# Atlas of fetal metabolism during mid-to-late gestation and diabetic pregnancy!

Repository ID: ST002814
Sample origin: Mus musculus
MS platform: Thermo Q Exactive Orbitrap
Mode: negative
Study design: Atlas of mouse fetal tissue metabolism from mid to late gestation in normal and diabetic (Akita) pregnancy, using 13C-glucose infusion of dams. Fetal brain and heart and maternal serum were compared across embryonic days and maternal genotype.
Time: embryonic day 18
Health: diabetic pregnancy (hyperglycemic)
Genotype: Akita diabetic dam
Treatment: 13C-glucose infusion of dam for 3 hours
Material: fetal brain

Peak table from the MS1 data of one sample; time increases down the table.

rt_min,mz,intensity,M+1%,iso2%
17.23,183.028,2.9e4,-,-
17.23,254.930,1.6e4,-,-
17.29,156.941,1.4e5,-,-
17.29,182.945,2.5e4,-,-
17.29,158.974,2.5e4,-,-
17.35,192.974,1.7e4,-,-
17.35,194.963,1.5e4,-,-
17.35,216.914,9.7e3,-,-
17.40,194.951,1.2e5,-,-
17.40,206.936,1.7e4,-,-
17.40,355.876,1.1e4,-,-
17.40,304.918,1.0e4,-,-
17.46,182.934,4.5e4,-,-
17.46,294.910,4.4e4,-,-
17.46,376.858,3.5e4,-,-
17.46,224.946,1.3e4,-,-
17.52,276.900,2.3e4,-,-
17.52,184.952,1.7e4,-,-
17.52,189.957,1.6e4,-,-
17.52,234.931,1.6e4,-,-
17.52,346.875,1.4e4,-,-
17.58,180.956,1.1e5,14,-
17.58,258.946,1.6e4,-,-
17.58,182.996,1.5e4,-,-
17.58,320.891,1.3e4,-,-
17.58,272.882,9.4e3,-,-
17.58,280.871,9.4e3,-,-
17.63,222.913,9.9e4,-,-
17.63,234.943,5.0e4,-,-
17.63,182.930,3.7e4,-,-
17.63,272.017,2.8e4,-,-
17.63,300.903,1.5e4,-,-
17.63,316.043,1.3e4,-,-
17.63,146.964,1.3e4,-,-
17.63,156.950,9.2e3,-,-
17.69,290.028,4.2e4,-,-
17.69,200.940,1.4e4,-,-
17.69,282.904,1.1e4,-,-
17.69,299.886,1.1e4,-,-
17.69,234.955,9.8e3,-,-
17.74,224.914,4.8e4,-,-
17.74,520.806,1.1e4,-,-
17.74,227.914,9.6e3,-,-
17.74,412.846,9.2e3,-,-
17.81,316.891,2.2e4,-,-
17.81,342.871,1.9e4,-,-
17.81,296.880,1.4e4,-,-
17.81,323.872,1.3e4,-,-
17.81,442.828,9.4e3,-,-
17.81,253.079,9.4e3,-,-
17.81,344.851,9.2e3,-,-
17.86,246.928,1.2e5,13,17
17.86,426.852,2.1e4,-,-
17.86,460.840,1.8e4,-,-
17.86,482.823,1.5e4,-,-
17.86,100.021,9.3e3,-,-
17.92,200.956,1.3e5,-,-
17.92,312.009,6.6e4,-,-
17.92,312.900,5.9e4,-,-
17.92,262.906,4.1e4,-,-
17.92,300.915,3.4e4,-,-
17.92,288.885,2.7e4,-,-
17.92,306.895,2.5e4,-,-
17.92,335.881,1.9e4,-,-
17.92,286.921,1.7e4,-,-
17.92,382.863,1.5e4,-,-
17.92,355.999,1.2e4,-,-
17.92,298.939,1.1e4,-,-
17.92,229.949,1.0e4,-,-
17.92,271.906,1.0e4,-,-
17.97,266.928,1.1e5,-,-
17.97,328.877,6.6e4,-,-
17.97,394.848,5.9e4,-,-
17.97,377.981,5.6e4,-,-
17.97,418.864,4.8e4,-,-
17.97,182.936,4.2e4,-,-
17.97,352.892,4.1e4,-,-
17.97,434.840,3.8e4,-,-
17.97,448.834,3.1e4,-,-
17.97,378.871,3.0e4,-,-
17.97,417.973,2.6e4,-,-
17.97,330.879,2.6e4,-,-
17.97,500.810,2.4e4,-,-
17.97,388.863,2.2e4,-,-
17.97,406.879,1.8e4,-,-
17.97,300.892,1.6e4,-,-
17.97,238.912,1.5e4,-,-
17.97,295.921,1.1e4,-,-
17.97,527.969,1.1e4,-,-
18.03,291.893,6.5e4,-,-
18.03,332.899,6.2e4,-,-
18.03,250.919,5.9e4,-,-
18.03,306.920,4.8e4,-,-
18.03,264.907,3.6e4,-,-
18.03,370.870,3.3e4,-,-
18.03,338.883,2.7e4,-,-
18.03,371.868,2.6e4,-,-
18.03,283.905,2.6e4,-,-
18.03,258.908,2.6e4,-,-
18.03,239.928,2.4e4,-,-
18.03,318.886,2.1e4,-,-
18.03,304.899,2.0e4,-,-
18.03,424.850,1.9e4,-,-
18.03,606.776,1.7e4,-,-
18.03,483.944,1.7e4,-,-
18.03,240.948,1.1e4,-,-
18.09,372.891,9.2e4,-,-
18.09,336.886,7.7e4,21,-
18.09,356.883,7.5e4,-,-
18.09,409.864,6.9e4,-,-
18.09,303.901,6.8e4,-,-
18.09,438.863,6.2e4,-,-
18.09,364.871,6.2e4,-,-
18.09,397.857,6.1e4,-,-
18.09,344.875,5.7e4,-,-
18.09,478.854,5.3e4,-,-
18.09,389.867,5.1e4,-,-
18.09,417.853,4.9e4,-,-
18.09,311.889,4.7e4,-,-
18.09,450.839,4.7e4,-,-
18.09,442.849,4.6e4,-,-
18.09,503.820,3.0e4,-,-
18.09,346.886,3.0e4,-,-
18.09,313.900,3.0e4,-,-
18.09,384.873,2.8e4,-,-
18.09,330.894,2.7e4,-,-
18.09,436.842,2.3e4,-,-
18.09,432.856,2.2e4,-,-
18.09,210.079,2.2e4,-,-
18.09,320.901,2.0e4,-,-
18.09,396.859,1.9e4,-,-
18.09,524.827,1.9e4,-,-
18.09,416.861,1.8e4,-,-
18.09,331.892,1.8e4,-,-
18.09,589.908,1.7e4,-,-
18.09,564.787,1.7e4,-,-
18.09,406.867,1.7e4,-,-
18.09,374.870,1.6e4,-,-
18.09,458.824,1.3e4,-,-
18.14,495.832,6.3e4,-,-
18.14,366.883,5.9e4,-,-
18.14,462.846,5.8e4,-,-
18.14,505.831,5.5e4,-,-
18.14,515.828,5.4e4,-,-
18.14,548.812,4.8e4,-,-
18.14,419.864,4.7e4,-,-
18.14,373.883,4.4e4,-,-
18.14,452.849,4.2e4,-,-
18.14,485.835,4.1e4,-,-
18.14,386.878,3.9e4,-,-
18.14,568.810,3.6e4,-,-
18.14,576.798,3.4e4,-,-
18.14,556.802,3.2e4,-,-
18.14,523.816,3.2e4,-,-
18.14,101.979,2.5e4,-,-
18.14,449.841,2.3e4,-,-
18.14,470.834,2.2e4,-,-
18.14,682.764,2.2e4,-,-
18.14,513.818,2.0e4,-,-
18.14,544.826,1.6e4,-,-
18.14,566.800,1.3e4,-,-
18.14,390.369,1.2e4,-,-
18.20,333.896,5.3e4,-,-
18.20,399.868,4.1e4,-,-
18.20,644.781,3.5e4,-,-
18.20,439.860,3.1e4,-,-
18.20,591.799,2.7e4,-,-
18.20,472.847,2.6e4,-,-
18.20,770.739,2.2e4,-,-
18.20,578.810,1.7e4,-,-
18.20,641.773,1.7e4,-,-
18.20,714.751,1.7e4,-,-
18.25,546.821,1.8e5,-,-
18.25,654.783,1.5e5,-,-
18.25,484.847,1.2e5,-,-
18.25,908.700,9.8e4,-,-
18.25,453.847,9.0e4,-,-
18.25,314.898,8.0e4,-,-
18.25,601.799,7.5e4,-,-
18.25,348.385,7.2e4,69,-
18.25,652.786,5.3e4,-,-
18.25,122.980,5.2e4,-,-
18.25,767.408,5.1e4,-,-
18.25,813.727,5.0e4,-,-
18.25,590.812,4.6e4,-,-
18.25,558.813,4.6e4,-,-
18.25,950.682,4.3e4,-,-
18.25,749.756,3.9e4,-,-
18.25,686.272,3.9e4,95,-
18.25,643.792,3.6e4,-,-
18.25,611.795,3.5e4,-,-
18.25,855.719,3.5e4,-,-
18.25,719.258,3.3e4,111,-
18.25,739.254,3.2e4,96,-
18.25,664.777,3.2e4,-,-
18.25,895.361,3.2e4,-,-
18.25,560.312,3.1e4,104,-
18.25,817.391,3.0e4,-,-
18.25,114.999,2.8e4,-,-
18.25,633.291,2.7e4,74,-
